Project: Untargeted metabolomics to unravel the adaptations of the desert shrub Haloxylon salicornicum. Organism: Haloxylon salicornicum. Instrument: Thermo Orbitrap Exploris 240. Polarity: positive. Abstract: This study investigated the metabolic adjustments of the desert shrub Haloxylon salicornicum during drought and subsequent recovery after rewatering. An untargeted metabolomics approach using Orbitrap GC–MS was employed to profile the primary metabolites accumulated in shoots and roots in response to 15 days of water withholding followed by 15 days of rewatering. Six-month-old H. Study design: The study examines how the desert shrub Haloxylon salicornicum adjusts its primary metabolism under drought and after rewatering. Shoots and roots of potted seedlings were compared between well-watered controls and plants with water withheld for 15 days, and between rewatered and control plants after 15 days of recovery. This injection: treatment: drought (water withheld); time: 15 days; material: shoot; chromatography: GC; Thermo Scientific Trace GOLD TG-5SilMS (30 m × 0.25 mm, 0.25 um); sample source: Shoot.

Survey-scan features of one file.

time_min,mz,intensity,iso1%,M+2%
16.64,41.039,5.0e7,4,1
16.64,56.062,2.2e7,7,-
16.64,83.086,2.0e7,7,-
16.64,69.070,4.2e7,6,1
16.64,70.078,1.9e7,-,-
16.64,97.101,1.9e7,8,-
16.64,56.062,1.6e7,-,-
16.65,75.044,1.0e7,-,-
16.65,75.026,3.6e7,-,-
16.65,69.070,1.1e7,-,-
16.67,59.031,2.2e7,-,-
16.67,393.177,1.2e7,-,-
16.67,75.026,5.2e7,-,-
16.67,151.042,3.8e7,-,-
16.67,217.071,2.8e7,-,-
16.67,373.132,4.9e7,-,-
16.67,74.050,4.5e7,-,-
16.67,130.045,2.4e7,-,-
16.67,239.095,2.1e7,20,-
16.67,435.187,2.0e7,-,-
16.67,148.065,1.3e7,15,-
16.67,37.015,3.1e7,-,-
16.67,336.136,1.8e7,-,-
16.67,219.087,1.4e7,12,-
16.67,420.158,1.3e7,-,-
16.67,346.139,9.6e6,-,-
16.67,277.147,2.4e7,27,12
16.67,305.108,2.4e7,-,-
16.67,509.206,1.0e7,50,-
16.67,171.047,5.7e7,-,-
16.67,75.044,4.7e7,-,-
16.67,61.011,3.1e7,-,-
16.67,207.032,9.9e6,-,-
16.68,221.084,4.6e7,-,-
16.68,131.034,1.9e7,-,-
16.68,374.134,1.6e7,-,-
16.68,190.076,9.6e6,-,-
16.68,345.137,3.3e7,-,-
16.68,43.000,1.4e7,-,-
16.68,307.139,1.2e7,-,-
